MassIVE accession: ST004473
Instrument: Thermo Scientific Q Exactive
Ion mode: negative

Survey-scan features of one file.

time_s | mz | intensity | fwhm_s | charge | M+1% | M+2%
584 | 130.132 | 3.5e5 | 2 | - | - | -
585 | 130.145 | 4.1e5 | 4 | - | - | -
585 | 130.031 | 4.6e5 | 8 | - | - | -
588 | 223.020 | 4.8e5 | 47 | - | - | -
589 | 88.004 | 2.2e5 | 74 | - | - | -
589 | 299.006 | 3.5e5 | 26 | - | - | -
589 | 324.006 | 2.4e5 | 20 | - | - | -
590 | 149.047 | 7.3e5 | 43 | 1 | 9 | -
590 | 140.963 | 3.9e5 | 3 | - | - | -
590 | 115.004 | 2.2e5 | 8 | - | - | -
590 | 220.996 | 2.0e5 | 31 | - | - | -
590 | 230.047 | 6.4e5 | 20 | - | - | -
591 | 142.020 | 1.3e6 | 71 | 1 | 19 | -
592 | 150.040 | 6.4e5 | 43 | 1 | 10 | -
592 | 140.965 | 3.1e5 | 2 | - | - | -
593 | 234.976 | 1.1e6 | 42 | - | - | -
593 | 201.026 | 8.0e5 | 40 | - | - | -
593 | 236.971 | 4.4e5 | 40 | - | - | -
593 | 141.071 | 3.9e5 | 6 | - | - | -
594 | 360.072 | 4.4e5 | 9 | - | - | -
594 | 140.962 | 2.9e5 | 3 | - | - | -
596 | 130.145 | 2.3e5 | 2 | - | - | -
596 | 337.045 | 1.3e6 | 7 | 1 | 10 | -
596 | 140.964 | 2.4e5 | 3 | - | - | -
597 | 181.010 | 3.5e5 | 72 | - | - | -
597 | 322.069 | 6.4e5 | 5 | 1 | 9 | -
597 | 231.124 | 4.8e5 | 8 | - | - | -
598 | 130.135 | 6.2e5 | 5 | - | - | -
598 | 141.070 | 2.0e5 | 13 | - | - | -
598 | 259.074 | 4.9e5 | 7 | 1 | 9 | -
598 | 319.095 | 2.6e5 | 9 | - | - | -
598 | 201.113 | 7.3e5 | 7 | 1 | 12 | -
598 | 298.161 | 3.1e5 | 6 | - | - | -
598 | 354.171 | 2.1e5 | 8 | - | - | -
599 | 132.982 | 6.5e5 | 8 | - | - | -
599 | 199.098 | 3.5e5 | 8 | - | - | -
599 | 213.041 | 6.4e5 | 8 | 1 | 10 | -
599 | 243.087 | 5.0e5 | 7 | - | - | -
599 | 259.119 | 4.9e5 | 6 | 1 | 15 | -
599 | 197.082 | 4.0e5 | 6 | - | - | -
599 | 90.971 | 3.9e5 | 8 | - | - | -
599 | 221.046 | 3.7e5 | 5 | - | - | -
599 | 243.124 | 2.8e5 | 9 | - | - | -
599 | 299.092 | 2.6e5 | 6 | - | - | -
599 | 271.119 | 2.4e5 | 7 | - | - | -
599 | 207.030 | 2.4e5 | 6 | - | - | -
599 | 275.114 | 2.0e5 | 6 | - | - | -
599 | 217.108 | 1.4e6 | 6 | - | - | -
599 | 229.108 | 5.6e5 | 6 | - | - | -
599 | 245.103 | 4.7e5 | 7 | 1 | 15 | -
599 | 287.114 | 3.4e5 | 7 | - | - | -
599 | 197.009 | 3.0e5 | 6 | - | - | -
599 | 227.093 | 2.4e5 | 6 | - | - | -
599 | 285.098 | 2.3e5 | 7 | - | - | -
599 | 230.104 | 2.2e5 | 7 | - | - | -
600 | 157.014 | 6.5e5 | 6 | - | - | -
600 | 187.072 | 6.1e5 | 6 | - | - | -
600 | 105.019 | 4.7e5 | 7 | - | - | -
600 | 153.019 | 4.6e5 | 5 | - | - | -
600 | 275.078 | 3.7e5 | 6 | - | - | -
600 | 103.040 | 3.3e5 | 111 | - | - | -
600 | 116.035 | 3.2e5 | 8 | - | - | -
600 | 289.093 | 2.4e5 | 7 | - | - | -
600 | 169.087 | 2.4e5 | 8 | - | - | -
600 | 108.030 | 2.4e5 | 10 | - | - | -
600 | 125.061 | 2.3e5 | 7 | - | - | -
600 | 317.125 | 2.1e5 | 6 | - | - | -
600 | 155.071 | 2.0e5 | 8 | - | - | -
600 | 127.077 | 1.5e6 | 6 | - | - | -
600 | 215.056 | 1.0e6 | 7 | 1 | 11 | -
600 | 229.072 | 7.2e5 | 6 | 1 | 13 | -
600 | 247.119 | 3.5e5 | 6 | - | - | -
600 | 231.099 | 3.0e5 | 6 | - | - | -
600 | 241.072 | 2.9e5 | 6 | - | - | -
600 | 185.046 | 2.1e5 | 12 | - | - | -
600 | 231.088 | 1.3e6 | 7 | 1 | 11 | -
600 | 159.030 | 1.1e6 | 6 | 1 | 7 | -
600 | 215.093 | 1.0e6 | 7 | - | - | -
600 | 243.051 | 6.9e5 | 6 | 1 | 10 | -
600 | 99.045 | 6.0e5 | 6 | - | - | -
600 | 142.996 | 4.9e5 | 21 | - | - | -
600 | 257.067 | 4.8e5 | 6 | - | - | -
600 | 245.067 | 4.3e5 | 7 | - | - | -
600 | 257.103 | 4.3e5 | 14 | 1 | 14 | -
600 | 219.088 | 3.9e5 | 6 | - | - | -
600 | 203.093 | 3.2e5 | 6 | - | - | -
600 | 271.083 | 3.2e5 | 6 | - | - | -
600 | 247.082 | 3.1e5 | 6 | - | - | -
600 | 181.014 | 2.9e5 | 6 | - | - | -
600 | 255.088 | 2.2e5 | 6 | - | - | -
600 | 285.135 | 2.2e5 | 6 | - | - | -
601 | 265.083 | 1.4e6 | 6 | - | - | -
601 | 201.077 | 1.2e6 | 7 | - | - | -
601 | 216.099 | 1.1e6 | 6 | 1 | 11 | -
601 | 189.077 | 9.4e5 | 8 | 1 | 9 | -
601 | 227.056 | 5.4e5 | 6 | 1 | 12 | -
601 | 199.061 | 4.8e5 | 7 | - | - | -
601 | 303.109 | 4.7e5 | 6 | 1 | 15 | -
601 | 241.012 | 4.5e5 | 6 | - | - | -
601 | 143.035 | 4.0e5 | 6 | - | - | -
601 | 290.071 | 3.9e5 | 6 | 1 | 19 | -
601 | 233.103 | 3.6e5 | 6 | - | - | -
601 | 221.067 | 3.3e5 | 6 | - | - | -
601 | 219.051 | 2.7e5 | 7 | - | - | -
601 | 320.056 | 2.7e5 | 8 | - | - | -
601 | 235.082 | 2.6e5 | 7 | - | - | -
601 | 233.067 | 2.6e5 | 16 | - | - | -
601 | 261.098 | 2.5e5 | 6 | - | - | -
601 | 196.025 | 2.4e5 | 7 | - | - | -
601 | 259.057 | 2.1e5 | 7 | - | - | -
601 | 217.072 | 1.4e6 | 8 | - | - | -
601 | 203.056 | 1.3e6 | 6 | - | - | -
601 | 115.040 | 9.2e5 | 56 | - | - | -
601 | 213.077 | 7.5e5 | 6 | 1 | 14 | -
601 | 199.969 | 7.1e5 | 8 | - | - | -
601 | 259.082 | 6.9e5 | 7 | 1 | 12 | -
601 | 125.025 | 2.6e5 | 6 | - | - | -
601 | 200.020 | 2.4e5 | 6 | - | - | -
601 | 279.095 | 2.2e5 | 6 | - | - | -
601 | 127.040 | 6.1e5 | 8 | - | - | -
601 | 304.061 | 5.0e5 | 7 | - | - | -
601 | 254.982 | 4.7e5 | 6 | - | - | -
601 | 163.061 | 2.2e5 | 6 | - | - | -
602 | 228.088 | 5.0e5 | 7 | - | - | -
602 | 185.082 | 4.0e5 | 8 | - | - | -
602 | 100.986 | 2.9e5 | 15 | - | - | -
602 | 165.040 | 1.5e6 | 12 | 1 | 6 | -
602 | 273.098 | 1.4e6 | 7 | 1 | 16 | -
602 | 152.986 | 1.0e6 | 6 | - | - | -
603 | 362.103 | 7.2e5 | 6 | 1 | 14 | -
603 | 178.072 | 4.3e5 | 10 | - | - | -
603 | 217.036 | 9.7e5 | 8 | 1 | 9 | -
603 | 350.110 | 2.0e5 | 8 | - | - | -
603 | 102.056 | 2.7e5 | 18 | - | - | -
603 | 152.048 | 2.3e5 | 8 | - | - | -
604 | 72.993 | 3.7e5 | 26 | - | - | -
604 | 115.077 | 8.1e5 | 41 | - | - | -
604 | 231.051 | 5.0e5 | 10 | - | - | -
604 | 205.072 | 4.5e5 | 13 | 1 | 10 | -
606 | 297.146 | 4.8e5 | 8 | 1 | 20 | -
606 | 220.029 | 3.9e5 | 7 | - | - | -
606 | 360.087 | 2.3e5 | 7 | - | - | -
606 | 157.051 | 9.6e5 | 12 | 1 | 11 | -
607 | 106.041 | 2.8e5 | 3 | - | - | -
607 | 182.010 | 2.4e5 | 9 | - | - | -
607 | 113.061 | 5.4e5 | 8 | - | - | -
607 | 94.030 | 2.7e5 | 9 | - | - | -
607 | 130.041 | 4.4e5 | 3 | - | - | -
608 | 166.996 | 4.7e5 | 7 | - | - | -
608 | 147.021 | 4.7e5 | 9 | - | - | -
608 | 148.024 | 2.4e5 | 8 | - | - | -
608 | 180.143 | 4.0e5 | 1 | - | - | -
608 | 179.988 | 2.7e5 | 8 | - | - | -
609 | 187.061 | 9.9e5 | 22 | - | - | -
609 | 229.992 | 7.0e5 | 8 | 1 | 8 | -
610 | 73.029 | 5.8e5 | 47 | - | - | -
610 | 130.040 | 4.2e5 | 3 | - | - | -
610 | 144.959 | 3.8e5 | 6 | - | - | -
610 | 301.130 | 3.4e5 | 26 | 1 | 27 | -
610 | 175.061 | 9.1e5 | 24 | 1 | 9 | -
611 | 253.087 | 9.3e5 | 8 | 1 | 10 | -
611 | 349.091 | 2.2e5 | 12 | - | - | -
611 | 106.041 | 3.3e5 | 2 | - | - | -
611 | 175.025 | 2.9e5 | 19 | - | - | -
611 | 130.135 | 4.0e5 | 5 | - | - | -
611 | 145.070 | 3.7e5 | 5 | - | - | -
612 | 180.144 | 7.2e5 | 6 | - | - | -
612 | 163.040 | 4.5e5 | 9 | 1 | 19 | -
613 | 179.973 | 2.6e5 | 5 | - | - | -
613 | 144.960 | 2.0e5 | 5 | - | - | -
613 | 271.004 | 9.2e5 | 6 | - | - | -
613 | 163.040 | 5.2e5 | 2 | - | - | -
613 | 206.011 | 4.6e5 | 7 | - | - | -
613 | 181.966 | 2.4e5 | 8 | - | - | -
614 | 79.957 | 4.0e5 | 7 | - | - | -
614 | 125.007 | 3.4e5 | 6 | - | - | -
614 | 126.012 | 2.6e5 | 6 | - | - | -
614 | 180.161 | 2.6e5 | 11 | - | - | -
615 | 125.011 | 9.3e5 | 7 | - | - | -
615 | 249.022 | 7.1e5 | 5 | - | - | -
615 | 179.989 | 8.8e5 | 4 | - | - | -
615 | 327.064 | 5.5e5 | 8 | - | - | -
615 | 179.974 | 3.0e5 | 8 | - | - | -
615 | 208.985 | 1.5e6 | 8 | - | - | -
615 | 106.041 | 3.4e5 | 2 | - | - | -
615 | 181.064 | 2.9e5 | 16 | - | - | -
616 | 93.035 | 2.9e5 | 22 | - | - | -
616 | 116.111 | 3.4e5 | 3 | - | - | -
616 | 116.031 | 4.4e5 | 2 | - | - | -
616 | 361.141 | 3.7e5 | 11 | 1 | 24 | -
616 | 302.045 | 2.4e5 | 17 | - | - | -
616 | 216.043 | 2.1e5 | 15 | - | - | -
617 | 163.040 | 6.7e5 | 14 | - | - | -
617 | 119.050 | 4.2e5 | 17 | 1 | 11 | -
617 | 276.055 | 3.1e5 | 19 | - | - | -
617 | 356.029 | 2.9e5 | 16 | - | - | -
617 | 106.041 | 3.6e5 | 1 | - | - | -
617 | 202.049 | 9.0e5 | 26 | 1 | 11 | -
617 | 101.061 | 5.4e5 | 17 | - | - | -
618 | 130.135 | 3.5e5 | 3 | - | - | -
618 | 263.073 | 2.2e5 | 22 | - | - | -
618 | 116.112 | 6.1e5 | 3 | - | - | -
619 | 135.030 | 6.3e5 | 66 | - | - | -
619 | 383.123 | 6.2e5 | 12 | 1 | 22 | -
620 | 119.017 | 1.1e6 | 23 | - | - | -
620 | 116.112 | 7.7e5 | 2 | 1 | 6 | -
620 | 130.135 | 3.4e5 | 4 | - | - | -
620 | 235.954 | 2.5e5 | 30 | - | - | -
621 | 238.025 | 4.5e5 | 20 | 1 | 11 | 30
621 | 119.947 | 2.7e5 | 33 | - | - | -
621 | 179.991 | 8.1e5 | 11 | 1 | 10 | -
621 | 265.044 | 4.9e5 | 15 | 1 | 15 | -
622 | 118.014 | 1.2e6 | 9 | - | - | -
622 | 71.014 | 6.0e5 | 5 | - | - | -
622 | 180.142 | 5.1e5 | 3 | - | - | -
622 | 116.111 | 6.0e5 | 2 | - | - | -
622 | 117.010 | 2.8e5 | 8 | - | - | -
622 | 116.032 | 9.4e5 | 4 | - | - | -
622 | 130.041 | 3.4e5 | 7 | - | - | -
623 | 116.112 | 8.3e5 | 2 | - | - | -
623 | 71.014 | 5.2e5 | 5 | - | - | -
623 | 76.970 | 2.5e5 | 62 | - | - | -
623 | 116.007 | 3.4e5 | 9 | - | - | -
624 | 119.017 | 1.1e6 | 1 | - | - | -
624 | 130.041 | 2.9e5 | 6 | - | - | -
625 | 116.032 | 1.1e6 | 5 | - | - | -
627 | 116.112 | 1.4e6 | 5 | - | - | -
627 | 119.017 | 1.1e6 | 4 | - | - | -
627 | 116.033 | 1.0e6 | 4 | - | - | -
627 | 126.905 | 5.1e5 | 41 | - | - | -
627 | 116.119 | 5.4e5 | 6 | - | - | -
627 | 129.019 | 4.9e5 | 48 | - | - | -
627 | 114.936 | 4.6e5 | 28 | - | - | -
627 | 201.077 | 3.8e5 | 9 | - | - | -
627 | 85.029 | 3.7e5 | 34 | - | - | -
629 | 130.135 | 3.0e5 | 10 | - | - | -
629 | 73.029 | 5.9e5 | 8 | - | - | -
629 | 116.112 | 1.5e6 | 3 | - | - | -
629 | 114.936 | 4.3e5 | 2 | - | - | -
630 | 126.905 | 5.5e5 | 3 | - | - | -
630 | 161.110 | 2.1e5 | 7 | - | - | -
631 | 179.989 | 3.4e5 | 4 | 1 | 15 | -
631 | 162.049 | 1.2e6 | 11 | - | - | -
631 | 119.017 | 1.2e6 | 4 | - | - | -
631 | 99.045 | 1.0e6 | 12 | 1 | 6 | -
631 | 116.023 | 6.6e5 | 4 | - | - | -
632 | 130.040 | 3.0e5 | 4 | - | - | -
632 | 114.937 | 4.3e5 | 3 | - | - | -
632 | 126.905 | 5.5e5 | 3 | - | - | -
632 | 290.088 | 2.5e5 | 10 | - | - | -
633 | 172.958 | 2.5e5 | 49 | - | - | -
633 | 116.033 | 1.6e6 | 3 | - | - | -
633 | 101.061 | 7.0e5 | 13 | - | - | -
633 | 179.991 | 2.7e5 | 3 | - | - | -
633 | 357.110 | 6.1e5 | 16 | - | - | -
633 | 259.130 | 4.3e5 | 18 | - | - | -
633 | 116.118 | 3.6e5 | 5 | - | - | -
633 | 180.144 | 2.8e5 | 3 | - | - | -
633 | 119.017 | 1.2e6 | 3 | - | - | -
633 | 134.895 | 5.0e5 | 17 | - | - | -
633 | 106.041 | 4.3e5 | 2 | - | - | -
633 | 114.936 | 4.1e5 | 2 | - | - | -
633 | 130.135 | 2.7e5 | 4 | - | - | -
635 | 179.038 | 8.7e5 | 172 | - | - | -
636 | 189.041 | 5.5e5 | 11 | - | - | -
636 | 73.029 | 5.5e5 | 3 | - | - | -
636 | 130.134 | 2.7e5 | 2 | - | - | -
636 | 114.937 | 4.7e5 | 4 | - | - | -
636 | 116.022 | 3.6e5 | 2 | - | - | -
637 | 119.017 | 1.2e6 | 5 | - | - | -
637 | 116.121 | 6.9e5 | 6 | - | - | -
637 | 111.009 | 4.6e5 | 11 | - | - | -
637 | 95.980 | 2.5e5 | 57 | - | - | -
637 | 116.025 | 7.7e5 | 4 | - | - | -
637 | 179.989 | 2.0e5 | 2 | - | - | -
638 | 124.984 | 2.3e5 | 26 | - | - | -
638 | 255.133 | 2.4e5 | 18 | - | - | -
639 | 106.041 | 2.9e5 | 2 | - | - | -
639 | 225.015 | 2.4e5 | 24 | - | - | -
640 | 116.119 | 8.6e5 | 2 | 1 | 6 | -
640 | 292.034 | 4.8e5 | 26 | - | - | -
640 | 200.054 | 2.7e5 | 20 | - | - | -
640 | 118.076 | 7.5e5 | 20 | - | - | -
641 | 119.017 | 1.2e6 | 2 | 1 | 5 | -
641 | 116.024 | 8.6e5 | 2 | - | - | -
641 | 117.069 | 6.3e5 | 26 | 1 | 7 | 10
641 | 212.060 | 5.2e5 | 23 | - | - | -
641 | 130.040 | 2.7e5 | 4 | - | - | -
641 | 156.064 | 6.1e5 | 24 | - | - | -
642 | 114.937 | 4.6e5 | 4 | - | - | -
642 | 130.135 | 2.6e5 | 5 | - | - | -
642 | 231.087 | 5.3e5 | 36 | 1 | 11 | -
643 | 134.895 | 5.7e5 | 22 | - | - | -
643 | 103.004 | 5.9e5 | 7 | - | - | -
643 | 294.029 | 2.1e5 | 30 | - | - | -
644 | 136.892 | 2.1e5 | 28 | - | - | -
644 | 73.029 | 5.5e5 | 3 | - | - | -
645 | 116.119 | 8.3e5 | 2 | - | - | -
645 | 116.023 | 7.4e5 | 2 | - | - | -
645 | 114.937 | 4.9e5 | 4 | - | - | -
646 | 126.905 | 6.6e5 | 5 | - | - | -
648 | 73.029 | 5.5e5 | 3 | - | - | -
648 | 106.041 | 3.5e5 | 2 | - | - | -
648 | 86.000 | 1.1e6 | 136 | - | - | -
648 | 119.017 | 1.1e6 | 2 | - | - | -
649 | 87.045 | 1.4e6 | 12 | 1 | 6 | -
649 | 113.025 | 3.3e5 | 16 | - | - | -
649 | 116.119 | 6.5e5 | 4 | - | - | -
649 | 116.025 | 2.4e5 | 2 | - | - | -
650 | 119.017 | 1.0e6 | 4 | - | - | -
650 | 106.041 | 5.4e5 | 1 | - | - | -
650 | 73.029 | 5.0e5 | 2 | - | - | -
650 | 116.034 | 6.3e5 | 2 | - | - | -
650 | 173.009 | 9.0e5 | 10 | - | - | -
651 | 130.135 | 2.3e5 | 16 | - | - | -
652 | 252.074 | 3.6e5 | 7 | - | - | -
653 | 73.029 | 5.6e5 | 3 | - | - | -
653 | 116.023 | 5.4e5 | 2 | - | - | -
653 | 101.061 | 4.5e5 | 6 | - | - | -
653 | 116.112 | 1.2e6 | 11 | - | - | -
653 | 116.120 | 4.8e5 | 8 | - | - | -
654 | 106.041 | 5.0e5 | 1 | - | - | -
654 | 119.017 | 9.5e5 | 5 | - | - | -
654 | 115.077 | 5.4e5 | 16 | - | - | -
654 | 202.072 | 3.9e5 | 7 | - | - | -
654 | 437.154 | 3.6e5 | 9 | - | - | -
654 | 273.053 | 2.9e5 | 7 | - | - | -
655 | 115.040 | 1.1e6 | 34 | - | - | -
655 | 189.060 | 2.7e5 | 8 | - | - | -
655 | 116.023 | 4.1e5 | 2 | - | - | -
656 | 101.061 | 5.1e5 | 4 | - | - | -
656 | 90.019 | 8.2e5 | 7 | - | - | -
656 | 126.905 | 5.2e5 | 3 | - | - | -
657 | 244.972 | 2.5e5 | 8 | - | - | -
657 | 301.152 | 3.3e5 | 23 | - | - | -
657 | 189.077 | 2.7e5 | 15 | - | - | -
657 | 73.020 | 2.3e5 | 6 | - | - | -
658 | 117.038 | 5.1e5 | 7 | - | - | -
658 | 303.159 | 2.8e5 | 22 | - | - | -
658 | 253.087 | 2.5e5 | 9 | - | - | -
658 | 245.216 | 2.0e5 | 2 | - | - | -
659 | 73.029 | 7.1e5 | 6 | - | - | -
659 | 91.031 | 4.5e5 | 7 | - | - | -
659 | 101.061 | 4.3e5 | 8 | - | - | -
659 | 175.047 | 3.1e5 | 10 | - | - | -
660 | 184.994 | 7.3e5 | 2 | - | - | -
660 | 220.946 | 2.5e5 | 3 | - | - | -
660 | 247.944 | 2.1e5 | 3 | - | - | -
660 | 248.197 | 2.4e5 | 14 | - | - | -
660 | 185.158 | 7.9e5 | 4 | - | - | -
660 | 173.046 | 5.4e5 | 10 | 1 | 12 | -
660 | 221.159 | 2.8e5 | 8 | - | - | -
661 | 116.032 | 8.4e5 | 6 | - | - | -
661 | 245.223 | 3.4e5 | 6 | - | - | -
661 | 130.041 | 2.3e5 | 21 | - | - | -
661 | 116.972 | 3.0e5 | 2 | - | - | -
661 | 106.041 | 6.7e5 | 2 | - | - | -
661 | 83.025 | 3.3e5 | 4 | - | - | -
662 | 75.009 | 8.0e5 | 2 | - | - | -
662 | 117.038 | 6.8e5 | 4 | - | - | -
663 | 116.111 | 7.1e5 | 2 | - | - | -
663 | 118.023 | 4.4e5 | 6 | - | - | -
663 | 116.033 | 3.0e5 | 2 | - | - | -
663 | 116.112 | 6.9e5 | 2 | - | - | -
663 | 184.999 | 4.4e5 | 4 | - | - | -
663 | 248.195 | 2.6e5 | 6 | - | - | -
663 | 130.134 | 2.1e5 | 6 | - | - | -
664 | 244.979 | 2.3e5 | 3 | - | - | -
664 | 73.029 | 1.0e6 | 12 | - | - | -
665 | 112.986 | 6.2e5 | 2 | - | - | -
665 | 221.157 | 3.7e5 | 6 | - | - | -
665 | 185.156 | 1.2e6 | 6 | - | - | -
665 | 245.219 | 5.7e5 | 6 | - | - | -
666 | 89.024 | 1.4e6 | 2 | - | - | -
666 | 75.009 | 8.2e5 | 3 | - | - | -
666 | 389.121 | 5.0e5 | 29 | - | - | -
666 | 147.030 | 4.9e5 | 3 | - | - | -
666 | 101.061 | 4.2e5 | 125 | - | - | -
666 | 145.030 | 3.1e5 | 23 | - | - | -
666 | 244.951 | 2.3e5 | 6 | - | - | -
667 | 91.031 | 7.8e5 | 8 | - | - | -
667 | 125.900 | 6.2e5 | 9 | - | - | -
667 | 184.979 | 4.8e5 | 3 | - | - | -
667 | 220.948 | 4.2e5 | 4 | - | - | -
667 | 185.172 | 5.0e5 | 2 | - | - | -
667 | 116.032 | 5.4e5 | 2 | - | - | -
667 | 112.986 | 5.3e5 | 12 | - | - | -
668 | 122.045 | 6.1e5 | 10 | - | - | -
668 | 116.112 | 4.9e5 | 2 | - | - | -
668 | 73.020 | 4.4e5 | 11 | - | - | -
668 | 126.905 | 4.3e5 | 6 | - | - | -
668 | 89.024 | 1.6e6 | 3 | - | - | -
668 | 147.030 | 9.1e5 | 2 | - | - | -
668 | 185.155 | 1.3e6 | 1 | - | - | -
668 | 184.994 | 1.2e6 | 2 | - | - | -
668 | 116.973 | 3.0e5 | 5 | - | - | -
669 | 366.150 | 1.1e6 | 33 | - | - | -
669 | 393.142 | 4.7e5 | 38 | - | - | -
669 | 116.031 | 4.6e5 | 2 | - | - | -
669 | 184.997 | 1.6e6 | 3 | - | - | -
